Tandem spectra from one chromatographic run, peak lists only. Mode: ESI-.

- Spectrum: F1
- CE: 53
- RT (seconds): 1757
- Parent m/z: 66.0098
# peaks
'66.0098','100'|'60.5807','1'

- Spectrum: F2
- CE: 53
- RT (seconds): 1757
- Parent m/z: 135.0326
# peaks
'92.0265','100'|'135.0326','91'|'65.0146','61'
'91.9913','35'|'51.9170','27'|'52.0551','24'

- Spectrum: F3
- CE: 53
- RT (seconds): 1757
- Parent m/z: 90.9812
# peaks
'58.5175','100'|'71.6576','99'|'73.4779','95'
'67.0824','90'

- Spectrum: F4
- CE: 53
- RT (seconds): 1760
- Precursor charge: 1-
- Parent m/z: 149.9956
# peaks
'149.9960','100'|'106.0059','74'|'91.9908','52'
'130.9256','24'|'69.0998','20'

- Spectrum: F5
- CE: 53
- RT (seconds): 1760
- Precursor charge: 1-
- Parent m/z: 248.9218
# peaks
'99.9266','100'|'61.9883','31'|'167.8765','15'
'135.1344','14'|'195.0755','12'|'164.0810','12'

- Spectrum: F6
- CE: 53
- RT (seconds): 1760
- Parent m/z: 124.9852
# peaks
'61.9883','100'|'96.9616','5'|'91.9930','4'
'99.5346','4'|'120.2322','3'|'55.4710','3'

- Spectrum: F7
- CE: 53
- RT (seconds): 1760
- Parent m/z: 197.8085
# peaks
'61.9885','100'|'162.8407','34'|'91.9934','24'
'68.9961','19'|'160.8429','16'|'197.8089','13'
'193.9235','10'

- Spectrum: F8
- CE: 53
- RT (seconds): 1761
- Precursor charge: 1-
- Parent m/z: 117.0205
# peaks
'99.9269','100'|'73.0298','48'|'91.9914','23'
'90.0106','14'

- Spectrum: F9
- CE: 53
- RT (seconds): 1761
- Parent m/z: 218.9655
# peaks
'61.9883','100'|'68.9958','45'|'154.9491','15'
'91.9931','10'

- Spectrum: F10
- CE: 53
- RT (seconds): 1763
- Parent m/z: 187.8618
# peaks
'61.9884','100'|'141.8695','62'|'159.8801','41'
'187.8623','6'

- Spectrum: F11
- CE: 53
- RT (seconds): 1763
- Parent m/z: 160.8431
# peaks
'160.8435','100'|'91.9919','2'|'76.6257','2'
'95.1885','2'|'131.2840','2'|'126.4007','2'
'54.8747','2'

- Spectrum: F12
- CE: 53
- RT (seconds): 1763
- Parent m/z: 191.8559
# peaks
'61.9883','100'|'145.8637','36'|'163.8741','18'
'191.8559','5'|'91.9897','5'|'188.8901','5'
'91.0578','4'|'50.0116','4'

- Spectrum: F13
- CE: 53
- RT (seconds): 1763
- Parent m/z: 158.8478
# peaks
'158.8477','100'|'149.4532','32'|'100.9465','32'
'86.8386','31'|'68.9958','28'|'86.5071','28'
'64.3954','26'|'81.5363','24'

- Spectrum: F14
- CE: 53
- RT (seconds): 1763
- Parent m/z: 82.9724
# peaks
'50.7915','100'|'81.2146','97'|'51.9151','92'

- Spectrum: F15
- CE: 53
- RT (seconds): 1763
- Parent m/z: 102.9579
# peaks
'91.9921','100'|'61.9884','74'|'85.9245','26'
'53.0802','24'

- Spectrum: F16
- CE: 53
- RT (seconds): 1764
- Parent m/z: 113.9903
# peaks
'69.9994','100'|'68.9959','100'|'77.7229','27'
'67.5109','24'|'68.1291','23'|'56.1544','22'
'54.5701','20'

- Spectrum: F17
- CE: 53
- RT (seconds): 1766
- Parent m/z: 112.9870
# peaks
'68.9958','100'|'112.9871','4'

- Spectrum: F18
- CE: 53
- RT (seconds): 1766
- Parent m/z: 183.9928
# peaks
'68.9959','100'|'69.9992','54'|'113.9903','22'
'112.9869','8'|'97.0829','3'|'61.0739','2'

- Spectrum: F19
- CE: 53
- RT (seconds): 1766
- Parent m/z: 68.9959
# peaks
'52.3735','100'|'60.2182','89'|'54.7081','87'
'52.4986','78'|'51.9303','74'

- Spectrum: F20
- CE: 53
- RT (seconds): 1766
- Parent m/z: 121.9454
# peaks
'61.9883','100'|'113.8477','2'

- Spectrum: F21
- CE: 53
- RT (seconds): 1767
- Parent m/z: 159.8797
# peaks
'61.9884','100'|'159.8809','53'|'141.8700','49'
'91.9899','21'|'83.0387','17'

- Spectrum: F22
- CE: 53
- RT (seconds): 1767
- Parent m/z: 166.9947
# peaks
'68.9957','100'|'105.8673','15'|'82.0189','11'
'65.9290','11'

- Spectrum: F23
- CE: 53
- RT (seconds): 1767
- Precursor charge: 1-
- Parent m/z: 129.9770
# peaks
'61.9883','100'|'91.9892','5'|'102.3937','4'
'90.9351','4'

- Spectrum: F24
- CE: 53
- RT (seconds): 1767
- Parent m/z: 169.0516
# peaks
'83.0143','100'|'122.8957','93'|'155.1037','81'
'124.8791','81'|'169.0523','69'|'107.1099','69'
'126.8436','67'|'71.9579','67'|'76.0626','61'

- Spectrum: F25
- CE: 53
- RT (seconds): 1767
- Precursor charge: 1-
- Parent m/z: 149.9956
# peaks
'91.9918','100'|'92.9290','79'|'130.2536','70'
'65.3899','65'|'117.0011','62'

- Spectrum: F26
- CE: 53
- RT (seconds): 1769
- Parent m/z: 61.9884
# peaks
'61.9883','100'

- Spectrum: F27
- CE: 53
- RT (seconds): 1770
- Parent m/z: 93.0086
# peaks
'93.0102','100'|'65.0146','71'|'65.9987','42'
'53.0812','16'

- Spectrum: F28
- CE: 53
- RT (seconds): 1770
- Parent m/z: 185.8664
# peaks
'61.9883','100'|'139.8749','60'|'157.8849','26'
'178.1114','17'|'91.9912','17'|'96.0867','16'

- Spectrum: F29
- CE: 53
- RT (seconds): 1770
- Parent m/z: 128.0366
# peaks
'128.0369','100'|'78.5338','27'|'113.6762','26'
'64.1164','25'|'120.6939','25'|'91.2881','24'
'50.1832','24'|'60.2799','24'

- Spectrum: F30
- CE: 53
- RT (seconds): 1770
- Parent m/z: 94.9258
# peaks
'94.9259','100'|'91.9895','48'|'85.8278','25'

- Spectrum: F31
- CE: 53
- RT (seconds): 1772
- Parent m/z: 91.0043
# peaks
'55.9507','100'|'87.4442','98'|'72.7679','94'
'73.9925','79'

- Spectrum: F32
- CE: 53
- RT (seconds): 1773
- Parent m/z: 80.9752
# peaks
'54.6838','100'|'63.7549','100'

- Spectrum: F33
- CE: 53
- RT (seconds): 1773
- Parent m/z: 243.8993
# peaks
'61.9883','100'|'89.9264','7'|'197.9079','4'
'91.9921','4'|'199.9183','4'|'80.0662','3'

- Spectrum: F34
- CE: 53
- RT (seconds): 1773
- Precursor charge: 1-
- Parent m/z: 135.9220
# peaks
'61.9882','100'|'114.8735','7'|'65.2148','5'

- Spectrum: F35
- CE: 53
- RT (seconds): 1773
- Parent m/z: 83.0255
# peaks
'83.0255','100'

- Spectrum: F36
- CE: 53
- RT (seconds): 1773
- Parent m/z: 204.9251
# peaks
'61.9883','100'|'91.9897','8'|'177.9049','7'
'197.7877','6'|'173.1965','6'|'131.9459','5'
'103.0046','5'

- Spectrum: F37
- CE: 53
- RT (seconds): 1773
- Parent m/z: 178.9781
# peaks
'84.9912','100'|'91.9915','20'|'118.1787','19'
'172.4599','18'|'53.2672','14'|'69.6268','14'
'52.1582','12'

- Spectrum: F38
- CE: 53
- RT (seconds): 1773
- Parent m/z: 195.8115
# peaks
'160.8434','100'|'61.9885','72'|'91.9932','47'
'195.8110','36'|'91.9884','29'|'119.0186','28'
'55.9606','21'

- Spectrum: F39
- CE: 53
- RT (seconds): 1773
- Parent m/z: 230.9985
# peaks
'68.9958','100'|'91.9908','22'|'112.9867','17'
'114.9917','14'|'138.8790','11'|'149.9724','10'
'61.9671','8'

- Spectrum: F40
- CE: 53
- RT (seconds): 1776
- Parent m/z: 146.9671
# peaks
'61.9883','100'

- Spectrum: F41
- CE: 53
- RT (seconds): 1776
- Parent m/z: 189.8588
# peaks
'61.9884','100'|'143.8665','57'|'161.8771','38'
'189.8592','6'

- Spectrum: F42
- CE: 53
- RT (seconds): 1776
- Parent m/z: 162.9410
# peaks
'61.9884','100'|'118.9940','3'|'70.3945','2'
'100.2744','2'|'75.8623','2'|'52.4625','2'
'50.5835','2'

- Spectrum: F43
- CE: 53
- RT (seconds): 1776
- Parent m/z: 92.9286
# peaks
'65.0145','100'|'92.9290','52'|'64.0068','36'
'50.0253','18'

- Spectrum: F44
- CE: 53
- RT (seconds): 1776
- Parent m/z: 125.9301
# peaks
'125.9301','100'|'65.9987','42'|'112.5240','35'
'56.2407','33'

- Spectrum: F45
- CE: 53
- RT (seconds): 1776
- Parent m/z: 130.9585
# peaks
'91.9923','100'|'86.9408','82'|'60.0285','57'
'65.9809','47'

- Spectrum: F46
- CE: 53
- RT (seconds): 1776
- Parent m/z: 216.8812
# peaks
'61.9883','100'|'124.8925','38'|'91.9934','7'
'91.9886','7'|'188.8958','6'|'58.0127','5'
'62.0119','4'

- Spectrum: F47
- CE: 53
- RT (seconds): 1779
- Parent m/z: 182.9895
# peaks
'68.9958','100'|'112.9871','29'

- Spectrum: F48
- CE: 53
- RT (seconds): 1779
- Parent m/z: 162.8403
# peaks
'61.9884','100'|'162.8404','96'|'114.8873','2'
'91.9932','2'

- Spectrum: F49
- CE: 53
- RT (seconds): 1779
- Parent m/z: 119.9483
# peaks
'61.9883','100'

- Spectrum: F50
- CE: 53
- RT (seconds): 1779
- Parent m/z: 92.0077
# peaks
'61.0509','100'|'60.0717','79'

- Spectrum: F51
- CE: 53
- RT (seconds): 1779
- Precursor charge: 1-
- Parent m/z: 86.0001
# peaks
'86.0001','100'|'60.1350','5'|'79.0161','5'
'54.2688','5'|'55.1665','4'|'51.6954','4'

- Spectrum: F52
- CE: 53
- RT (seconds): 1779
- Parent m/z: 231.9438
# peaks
'61.9883','100'|'99.9267','13'|'91.9908','5'
'94.8731','3'|'51.9954','3'|'52.9968','3'
'71.9064','3'|'56.9285','2'

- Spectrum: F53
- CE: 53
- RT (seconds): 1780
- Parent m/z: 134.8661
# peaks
'134.8668','100'|'92.0263','37'|'65.0148','22'

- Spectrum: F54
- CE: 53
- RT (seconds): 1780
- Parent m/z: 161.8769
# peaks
'143.8661','100'|'145.9455','83'|'113.7486','74'
'105.7973','71'|'50.6677','66'|'80.2101','63'

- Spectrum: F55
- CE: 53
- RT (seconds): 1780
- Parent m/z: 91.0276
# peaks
'73.8883','100'|'58.3954','92'|'52.3766','89'

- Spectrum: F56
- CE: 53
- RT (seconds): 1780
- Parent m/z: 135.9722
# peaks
'61.9883','100'|'135.9728','12'|'86.7108','8'
'116.6236','6'|'127.3848','6'|'61.6590','6'
'83.7542','5'|'94.4912','5'|'55.7535','5'
'77.5004','5'

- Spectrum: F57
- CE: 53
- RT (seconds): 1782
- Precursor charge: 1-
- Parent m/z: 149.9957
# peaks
'149.9956','100'|'106.0059','45'|'91.9907','26'
'68.9977','14'

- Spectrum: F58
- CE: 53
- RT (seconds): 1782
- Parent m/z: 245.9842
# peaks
'61.9884','100'|'68.9959','2'

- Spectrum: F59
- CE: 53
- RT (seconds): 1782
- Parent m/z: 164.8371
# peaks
'164.8371','100'|'61.9884','29'|'91.9896','11'
'162.9285','10'

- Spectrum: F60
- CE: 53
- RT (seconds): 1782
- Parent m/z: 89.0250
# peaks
'89.0251','100'|'63.2799','7'

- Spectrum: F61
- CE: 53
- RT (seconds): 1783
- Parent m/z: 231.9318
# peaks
'61.9884','100'|'99.9270','19'|'146.9677','4'
'142.8300','4'|'82.9297','4'|'53.9302','3'

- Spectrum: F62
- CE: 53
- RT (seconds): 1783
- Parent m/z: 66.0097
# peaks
'66.0098','100'|'57.2151','1'|'57.2255','1'
'58.6225','1'|'56.6996','1'

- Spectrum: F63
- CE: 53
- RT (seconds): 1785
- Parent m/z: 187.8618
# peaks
'61.9883','100'|'141.8694','58'|'159.8800','41'
'187.8615','8'|'91.9926','3'

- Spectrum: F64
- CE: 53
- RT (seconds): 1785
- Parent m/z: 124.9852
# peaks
'61.9883','100'|'96.9610','7'|'91.9934','5'
'74.9948','3'

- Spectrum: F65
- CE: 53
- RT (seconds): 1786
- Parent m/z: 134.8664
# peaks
'134.8669','100'|'92.0262','48'|'65.0145','18'
'91.9938','14'|'56.9131','10'

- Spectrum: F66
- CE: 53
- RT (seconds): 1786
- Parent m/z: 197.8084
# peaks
'61.9882','100'|'162.8403','47'|'68.9958','26'
'160.8433','17'|'170.1163','12'|'83.0489','9'

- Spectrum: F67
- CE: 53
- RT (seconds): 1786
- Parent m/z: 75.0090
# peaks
'75.0090','100'|'67.3427','24'|'70.8835','22'
'55.6041','19'|'63.4345','19'|'59.4022','18'

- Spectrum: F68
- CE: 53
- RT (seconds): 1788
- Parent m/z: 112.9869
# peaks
'68.9959','100'|'112.9871','4'

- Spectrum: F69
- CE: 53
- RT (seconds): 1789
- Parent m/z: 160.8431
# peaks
'160.8433','100'|'91.9926','3'|'100.9353','3'
'98.8260','2'|'56.4667','2'

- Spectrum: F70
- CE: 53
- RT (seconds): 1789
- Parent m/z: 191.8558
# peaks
'61.9883','100'|'145.8642','22'|'163.8741','15'
'63.9481','7'

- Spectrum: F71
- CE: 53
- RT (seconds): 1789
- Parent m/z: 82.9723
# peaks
'70.7066','100'|'53.5753','86'|'79.7752','86'
'58.2922','85'|'57.5558','81'

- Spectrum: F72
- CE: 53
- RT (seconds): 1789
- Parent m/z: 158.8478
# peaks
'158.8476','100'|'68.9959','65'|'118.0738','50'
'50.9469','39'|'51.9100','39'

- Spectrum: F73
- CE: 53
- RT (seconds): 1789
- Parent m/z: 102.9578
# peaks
'61.9884','100'|'91.9900','43'|'97.2256','29'
'94.7023','26'|'57.3611','25'|'85.4444','24'

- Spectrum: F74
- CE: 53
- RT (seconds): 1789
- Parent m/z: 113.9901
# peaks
'69.9993','100'|'68.9958','62'|'91.9916','35'
'109.8786','35'

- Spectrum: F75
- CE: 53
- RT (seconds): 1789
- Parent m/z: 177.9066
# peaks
'61.9884','100'|'91.9929','27'|'146.5159','14'
'119.9000','13'|'50.2109','12'|'73.1610','12'
'50.3085','11'

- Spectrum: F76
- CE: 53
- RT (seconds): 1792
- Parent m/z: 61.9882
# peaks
'61.9883','100'

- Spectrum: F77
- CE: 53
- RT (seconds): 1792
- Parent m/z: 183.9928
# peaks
'68.9959','100'|'69.9992','47'|'113.9903','20'
'112.9871','12'|'56.9851','2'

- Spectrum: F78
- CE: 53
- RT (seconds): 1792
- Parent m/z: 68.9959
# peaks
'64.9506','100'|'58.5781','95'|'57.8718','84'
'50.9148','83'|'55.7289','80'

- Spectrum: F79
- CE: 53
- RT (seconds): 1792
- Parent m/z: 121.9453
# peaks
'61.9884','100'|'63.9928','3'|'97.0823','3'

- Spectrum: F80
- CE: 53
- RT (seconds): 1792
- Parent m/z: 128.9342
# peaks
'84.9437','100'|'91.9930','17'|'100.4553','10'
'85.8367','9'|'55.6422','8'|'60.1394','8'

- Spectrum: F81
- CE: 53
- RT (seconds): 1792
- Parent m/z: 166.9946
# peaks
'68.9958','100'|'104.1758','15'|'163.7232','14'
'76.6870','14'|'59.4413','12'

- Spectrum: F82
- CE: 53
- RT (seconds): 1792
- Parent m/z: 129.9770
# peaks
'61.9883','100'|'91.9896','8'|'128.1374','7'
'113.0966','6'

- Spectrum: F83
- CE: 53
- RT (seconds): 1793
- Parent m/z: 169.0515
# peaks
'91.9924','100'|'92.6220','71'|'83.0145','69'
'73.9676','67'|'86.4438','61'|'67.6093','58'
'72.2099','54'|'84.3357','51'|'64.0998','50'

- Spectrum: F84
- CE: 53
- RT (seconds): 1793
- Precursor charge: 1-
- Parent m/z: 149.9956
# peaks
'63.4678','100'|'102.8076','91'|'108.7405','82'
'61.2224','81'|'50.6272','75'|'59.4130','73'

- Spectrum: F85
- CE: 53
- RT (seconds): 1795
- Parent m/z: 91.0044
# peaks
'83.9628','100'|'78.1827','98'|'78.9031','89'
'62.1001','80'|'50.5089','78'

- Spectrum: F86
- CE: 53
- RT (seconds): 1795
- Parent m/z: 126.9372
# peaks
'82.9466','100'|'78.6840','6'|'112.6395','6'
'119.0309','6'|'92.3102','6'|'84.3250','5'
'68.2458','5'|'101.1853','5'|'57.7302','5'
'82.6918','5'

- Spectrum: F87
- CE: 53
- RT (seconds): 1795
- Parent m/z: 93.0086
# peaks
'93.0102','100'|'65.0147','85'|'64.0069','28'
'65.9985','20'|'63.9344','15'

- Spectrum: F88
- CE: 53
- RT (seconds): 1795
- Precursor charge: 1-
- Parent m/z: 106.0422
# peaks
'91.9920','100'|'79.7696','41'|'82.7194','41'
'75.9978','40'|'100.4143','37'|'55.5016','31'

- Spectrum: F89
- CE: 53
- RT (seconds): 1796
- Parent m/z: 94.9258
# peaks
'94.9262','100'|'87.9731','29'|'54.9094','28'

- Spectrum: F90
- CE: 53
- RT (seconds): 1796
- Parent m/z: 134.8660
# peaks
'134.8668','100'|'92.0264','40'|'65.0147','20'
'91.9923','12'|'123.1641','12'|'51.9805','10'

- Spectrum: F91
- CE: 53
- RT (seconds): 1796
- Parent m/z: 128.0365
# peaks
'128.0373','100'|'91.9891','48'|'122.0808','43'
'73.4270','41'|'125.1854','39'|'66.4090','38'
'58.1586','37'|'59.8205','35'

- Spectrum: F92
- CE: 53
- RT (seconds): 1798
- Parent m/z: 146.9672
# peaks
'61.9883','100'

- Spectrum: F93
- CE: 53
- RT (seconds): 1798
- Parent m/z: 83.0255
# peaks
'83.0255','100'|'69.9847','7'|'78.0844','7'
'57.0697','7'

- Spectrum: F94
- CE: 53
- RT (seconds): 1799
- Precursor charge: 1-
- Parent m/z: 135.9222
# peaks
'61.9884','100'|'91.9919','13'|'96.0506','6'
'94.9801','6'|'67.0982','5'

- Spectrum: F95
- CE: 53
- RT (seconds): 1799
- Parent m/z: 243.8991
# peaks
'61.9883','100'|'91.9917','21'|'195.1125','12'
'104.9423','9'|'63.9664','8'

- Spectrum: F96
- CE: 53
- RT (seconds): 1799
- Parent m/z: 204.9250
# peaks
'61.9883','100'|'91.9919','11'|'103.8970','7'
'65.9010','5'

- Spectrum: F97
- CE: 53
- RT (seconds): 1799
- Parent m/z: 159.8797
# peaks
'61.9885','100'|'91.9915','33'|'141.8701','25'
'67.9271','22'

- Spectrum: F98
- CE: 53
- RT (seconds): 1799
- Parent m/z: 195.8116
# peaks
'160.8436','100'|'61.9884','36'|'91.9941','28'
'116.9210','23'|'78.0756','23'|'71.0265','21'

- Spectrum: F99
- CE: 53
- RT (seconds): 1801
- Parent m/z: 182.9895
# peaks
'68.9958','100'|'112.9871','27'

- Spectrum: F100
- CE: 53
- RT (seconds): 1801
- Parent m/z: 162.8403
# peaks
'61.9884','100'|'162.8405','75'|'91.9917','4'
'60.1420','2'|'57.5524','2'|'74.8054','2'

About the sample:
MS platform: Thermo Q Exactive Orbitrap
This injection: run type: pooled QC; material: Duodenum; chromatography: HILIC; Merck SeQuant ZIC-HILIC (150 x 2.1 mm, 5 µm); sample source: Quality Control
Data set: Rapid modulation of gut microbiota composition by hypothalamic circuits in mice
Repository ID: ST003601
